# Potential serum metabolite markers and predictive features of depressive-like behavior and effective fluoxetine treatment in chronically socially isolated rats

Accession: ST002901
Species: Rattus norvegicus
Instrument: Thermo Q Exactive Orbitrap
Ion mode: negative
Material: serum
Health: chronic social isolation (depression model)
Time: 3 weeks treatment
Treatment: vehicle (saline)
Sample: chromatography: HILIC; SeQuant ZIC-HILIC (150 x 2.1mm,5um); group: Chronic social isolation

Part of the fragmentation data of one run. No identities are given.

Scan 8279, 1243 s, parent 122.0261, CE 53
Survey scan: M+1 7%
idx,Mass,abundance (%)
1,61.9882,100.0
2,94.0305,54.3
3,112.8860,40.6
4,114.1108,39.7
5,122.0263,50.2

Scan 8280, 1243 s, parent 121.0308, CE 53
idx,Mass,abundance (%)
1,53.9607,14.8
2,60.5516,14.5
3,64.8526,15.1
4,78.5694,17.2
5,93.0356,20.1
6,97.8083,19.5
7,121.0305,100.0

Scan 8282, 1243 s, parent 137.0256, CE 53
idx,Mass,abundance (%)
1,57.9270,21.5
2,87.9213,19.6
3,93.0354,100.0
4,108.0992,21.0

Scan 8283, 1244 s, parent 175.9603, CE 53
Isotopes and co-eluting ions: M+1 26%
idx,Mass,abundance (%)
1,51.7148,74.4
2,76.6102,100.0
3,83.4338,99.1
4,91.5574,88.5
5,111.5950,89.0

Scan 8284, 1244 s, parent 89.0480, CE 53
idx,Mass,abundance (%)
1,71.0139,100.0
2,87.0092,62.7

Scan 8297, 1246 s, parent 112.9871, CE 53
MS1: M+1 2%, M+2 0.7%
idx,Mass,abundance (%)
1,53.2188,4.0
2,57.6769,5.1
3,61.1875,4.8
4,68.9958,100.0
5,69.2877,5.0
6,77.9796,5.8
7,98.3839,5.7

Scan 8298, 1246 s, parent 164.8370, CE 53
idx,Mass,abundance (%)
1,50.8917,67.1
2,50.9095,67.6
3,52.7989,78.0
4,55.1073,77.9
5,62.8047,81.9
6,68.3912,80.8
7,72.1357,88.3
8,74.1632,86.9
9,94.1210,75.0
10,109.4592,86.3
11,124.0990,93.6
12,125.2056,100.0
13,162.7638,99.7

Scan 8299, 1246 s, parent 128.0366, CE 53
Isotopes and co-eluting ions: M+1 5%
idx,Mass,abundance (%)
1,50.6474,56.4
2,59.4000,66.5
3,64.6680,84.3
4,73.6684,64.9
5,100.9164,91.3
6,128.0370,100.0

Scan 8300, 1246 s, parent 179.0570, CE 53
idx,Mass,abundance (%)
1,51.3796,74.7
2,53.0549,77.8
3,55.3447,81.4
4,68.5252,87.6
5,72.7089,85.1
6,90.2413,92.2
7,146.3316,100.0

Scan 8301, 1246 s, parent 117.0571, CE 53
idx,Mass,abundance (%)
1,74.1096,42.7
2,99.9269,100.0

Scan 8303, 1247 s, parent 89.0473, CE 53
idx,Mass,abundance (%)
1,71.0138,100.0
2,87.0094,73.4

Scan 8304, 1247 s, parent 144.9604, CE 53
idx,Mass,abundance (%)
1,52.6554,71.4
2,66.2836,76.2
3,81.1747,93.4
4,100.4006,81.5
5,113.4910,98.2
6,117.9946,89.3
7,135.2850,86.8
8,140.2332,100.0
9,141.5383,90.2

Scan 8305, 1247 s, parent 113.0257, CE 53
idx,Mass,abundance (%)
1,56.4026,6.2
2,56.6979,5.6
3,57.4457,6.1
4,60.3367,7.3
5,66.5290,6.7
6,67.6552,6.3
7,68.9958,100.0
8,70.1347,8.7
9,80.6991,8.3
10,81.7946,7.1
11,94.2033,8.1

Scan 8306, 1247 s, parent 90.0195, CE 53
idx,Mass,abundance (%)
1,54.2778,86.8
2,57.3379,100.0

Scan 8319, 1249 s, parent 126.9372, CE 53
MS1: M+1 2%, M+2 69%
idx,Mass,abundance (%)
1,57.4050,22.9
2,63.1515,21.4
3,76.1507,25.4
4,82.9465,100.0

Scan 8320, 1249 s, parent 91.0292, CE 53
idx,Mass,abundance (%)
1,57.3011,43.1
2,91.0294,100.0

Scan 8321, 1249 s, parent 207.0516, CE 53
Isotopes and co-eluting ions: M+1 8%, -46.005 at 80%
idx,Mass,abundance (%)
1,69.9653,61.0
2,97.0002,63.9
3,140.0288,67.0
4,161.0455,100.0
5,192.1981,81.8

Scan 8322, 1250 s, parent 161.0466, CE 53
idx,Mass,abundance (%)
1,73.0296,99.3
2,81.2420,94.6
3,83.7384,85.0
4,91.9779,100.0
5,103.2570,96.3

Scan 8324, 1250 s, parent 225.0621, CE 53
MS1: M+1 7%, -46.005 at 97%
idx,Mass,abundance (%)
1,53.0806,63.1
2,55.2952,70.9
3,75.3214,77.8
4,105.8832,76.6
5,123.6134,77.1
6,126.4818,77.9
7,184.9457,85.0
8,185.7389,91.6
9,198.6302,100.0

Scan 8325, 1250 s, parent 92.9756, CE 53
idx,Mass,abundance (%)
1,50.7733,87.6
2,51.5147,79.1
3,53.2786,87.7
4,53.6604,80.8
5,84.8310,87.4
6,84.9701,100.0
7,86.5450,87.7

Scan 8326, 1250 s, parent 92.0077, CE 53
idx,Mass,abundance (%)
1,65.4027,91.4
2,69.5064,100.0
3,69.9315,85.5
4,87.5719,83.0

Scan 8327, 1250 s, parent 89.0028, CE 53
idx,Mass,abundance (%)
1,71.0139,100.0
2,87.0095,54.1

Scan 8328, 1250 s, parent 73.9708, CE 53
idx,Mass,abundance (%)
1,50.3864,72.6
2,73.9710,100.0

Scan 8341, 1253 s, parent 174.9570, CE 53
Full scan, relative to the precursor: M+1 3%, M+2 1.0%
idx,Mass,abundance (%)
1,90.9721,53.5
2,118.9676,100.0
3,142.1140,4.7
4,146.9623,93.5
5,174.9573,14.6

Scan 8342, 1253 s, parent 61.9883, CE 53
idx,Mass,abundance (%)
1,61.9883,100.0

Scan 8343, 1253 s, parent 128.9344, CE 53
idx,Mass,abundance (%)
1,84.9435,100.0
2,99.9429,51.5
3,122.6380,57.6

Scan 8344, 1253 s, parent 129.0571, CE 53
idx,Mass,abundance (%)
1,84.9437,100.0
2,101.7732,44.4
3,106.7727,49.1
4,129.0571,70.2

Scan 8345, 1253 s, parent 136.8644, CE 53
idx,Mass,abundance (%)
1,54.0223,19.2
2,73.5426,18.3
3,93.0356,82.7
4,110.1597,16.6
5,136.8638,100.0

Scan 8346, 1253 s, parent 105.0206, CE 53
idx,Mass,abundance (%)
1,50.9388,64.8
2,57.7838,79.3
3,63.2496,86.9
4,67.5040,81.6
5,81.9450,75.7
6,98.5608,100.0

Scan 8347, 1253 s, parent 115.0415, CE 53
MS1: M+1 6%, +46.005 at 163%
idx,Mass,abundance (%)
1,63.4763,100.0
2,83.1450,74.7
3,84.8934,87.8
4,97.0453,84.0

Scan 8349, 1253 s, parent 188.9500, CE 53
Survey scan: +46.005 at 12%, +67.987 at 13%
idx,Mass,abundance (%)
1,55.4127,68.5
2,61.1772,75.6
3,81.8367,72.5
4,87.2557,73.9
5,91.9749,100.0
6,100.3642,76.4
7,125.4410,85.0
8,125.4506,80.6
9,144.9610,81.9
10,155.7705,82.2
11,181.6964,81.5

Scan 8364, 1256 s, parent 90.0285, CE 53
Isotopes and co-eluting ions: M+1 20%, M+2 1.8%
idx,Mass,abundance (%)
1,59.8710,3.9
2,61.0388,4.4
3,62.8801,3.3
4,67.4709,3.7
5,77.4839,3.7
6,78.6240,4.7
7,90.0284,100.0

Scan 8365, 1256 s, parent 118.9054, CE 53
idx,Mass,abundance (%)
1,55.3875,81.7
2,57.0755,93.9
3,68.1504,100.0
4,89.3281,87.1
5,112.4440,96.4

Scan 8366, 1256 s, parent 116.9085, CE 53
idx,Mass,abundance (%)
1,71.0505,39.8
2,91.0561,37.7
3,99.9269,100.0

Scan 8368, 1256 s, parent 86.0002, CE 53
idx,Mass,abundance (%)
1,50.5013,29.4
2,56.1151,36.6
3,72.6883,30.5
4,79.8633,38.8
5,86.0001,100.0

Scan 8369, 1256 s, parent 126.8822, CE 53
idx,Mass,abundance (%)
1,70.4498,12.3
2,82.9465,100.0
3,83.0652,14.4
4,120.3013,12.7

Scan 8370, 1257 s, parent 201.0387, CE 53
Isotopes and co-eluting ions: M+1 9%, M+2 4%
idx,Mass,abundance (%)
1,64.0028,32.9
2,68.0358,37.5
3,68.0970,33.8
4,89.0252,100.0
5,153.8482,31.6

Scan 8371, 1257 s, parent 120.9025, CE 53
idx,Mass,abundance (%)
1,53.7109,80.1
2,61.4504,100.0
3,68.8262,87.2

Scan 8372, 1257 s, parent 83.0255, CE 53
idx,Mass,abundance (%)
1,53.3805,34.6
2,55.9080,31.4
3,60.5929,37.2
4,83.0255,100.0

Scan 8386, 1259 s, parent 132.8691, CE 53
idx,Mass,abundance (%)
1,91.0451,5.9
2,101.0528,7.0
3,110.8894,6.3
4,132.8690,100.0

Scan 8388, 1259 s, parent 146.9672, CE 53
idx,Mass,abundance (%)
1,61.9883,100.0
2,89.0255,4.9
3,90.9720,4.4

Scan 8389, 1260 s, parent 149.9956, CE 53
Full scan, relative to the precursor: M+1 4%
idx,Mass,abundance (%)
1,53.0264,74.4
2,55.0568,82.9
3,56.5673,78.4
4,81.2537,83.2
5,84.3650,85.4
6,96.4019,100.0

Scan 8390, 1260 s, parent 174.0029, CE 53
idx,Mass,abundance (%)
1,53.9737,5.2
2,61.9883,100.0
3,61.9912,12.9
4,71.9065,6.9
5,72.0821,6.2
6,78.9163,6.2
7,91.9743,7.8
8,138.9693,7.2

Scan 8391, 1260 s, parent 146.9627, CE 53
idx,Mass,abundance (%)
1,61.9882,100.0
2,89.0247,5.1
3,90.9723,6.6
4,118.9673,6.0

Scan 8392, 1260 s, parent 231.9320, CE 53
idx,Mass,abundance (%)
1,51.0404,72.9
2,52.6043,71.3
3,54.1993,68.9
4,58.1733,75.6
5,60.4471,77.4
6,61.1494,77.0
7,68.8416,97.1
8,111.5803,96.4
9,130.4476,100.0

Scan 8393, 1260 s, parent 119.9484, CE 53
idx,Mass,abundance (%)
1,50.8981,12.1
2,61.9883,100.0
3,91.9751,19.7
4,93.9250,17.2

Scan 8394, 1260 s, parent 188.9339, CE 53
idx,Mass,abundance (%)
1,52.9747,65.9
2,91.9728,94.2
3,155.1758,100.0
4,182.0123,89.9

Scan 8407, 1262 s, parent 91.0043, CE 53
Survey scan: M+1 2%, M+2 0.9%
idx,Mass,abundance (%)
1,56.6873,83.8
2,67.1315,94.9
3,68.2133,82.4
4,71.2584,94.0
5,72.6583,90.6
6,80.1516,98.1
7,82.5671,100.0

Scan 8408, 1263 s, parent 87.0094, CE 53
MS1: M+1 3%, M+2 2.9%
idx,Mass,abundance (%)
1,51.4298,24.3
2,52.5865,20.2
3,87.0096,100.0

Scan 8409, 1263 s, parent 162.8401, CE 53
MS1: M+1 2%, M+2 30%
idx,Mass,abundance (%)
1,57.2082,13.7
2,66.7171,13.2
3,73.0399,16.0
4,79.0108,15.0
5,162.8402,100.0

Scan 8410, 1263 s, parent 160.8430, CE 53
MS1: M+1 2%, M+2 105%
idx,Mass,abundance (%)
1,54.0983,15.5
2,68.8912,16.3
3,84.2466,15.6
4,94.0273,20.4
5,160.8434,100.0

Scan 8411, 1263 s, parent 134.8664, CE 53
idx,Mass,abundance (%)
1,59.9128,6.5
2,84.0789,7.1
3,103.9872,6.8
4,134.8668,100.0

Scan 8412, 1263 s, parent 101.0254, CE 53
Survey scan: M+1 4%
idx,Mass,abundance (%)
1,58.4227,88.1
2,88.5419,100.0

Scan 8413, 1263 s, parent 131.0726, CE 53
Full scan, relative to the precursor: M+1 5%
idx,Mass,abundance (%)
1,54.0280,64.3
2,85.0663,100.0
3,91.9734,75.9
4,94.0950,81.2

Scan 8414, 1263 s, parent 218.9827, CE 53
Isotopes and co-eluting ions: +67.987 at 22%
idx,Mass,abundance (%)
1,84.9782,71.5
2,85.8828,65.2
3,95.9726,63.9
4,142.9673,83.2
5,190.9882,100.0

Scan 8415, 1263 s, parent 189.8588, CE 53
idx,Mass,abundance (%)
1,50.2295,76.1
2,50.5626,72.8
3,51.9101,63.8
4,54.4753,78.6
5,62.6156,80.9
6,76.2375,80.6
7,93.6748,80.3
8,118.8044,94.4
9,125.9303,100.0
10,145.3305,86.9
11,158.9880,89.5

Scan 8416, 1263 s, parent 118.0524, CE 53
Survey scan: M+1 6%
idx,Mass,abundance (%)
1,57.5959,84.3
2,63.9050,80.2
3,64.5293,79.0
4,74.4674,91.9
5,100.8665,100.0

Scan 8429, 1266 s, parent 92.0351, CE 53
idx,Mass,abundance (%)
1,56.7453,4.3
2,90.3774,4.6
3,92.0354,100.0

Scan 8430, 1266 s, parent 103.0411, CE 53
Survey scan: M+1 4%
idx,Mass,abundance (%)
1,57.0346,19.3
2,59.0138,100.0
3,73.0298,33.5
4,103.0414,53.3

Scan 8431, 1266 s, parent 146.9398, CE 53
idx,Mass,abundance (%)
1,61.9883,100.0
2,68.3150,4.5
3,81.8376,4.2
4,89.0252,4.1
5,102.6071,4.1
6,102.9500,5.0
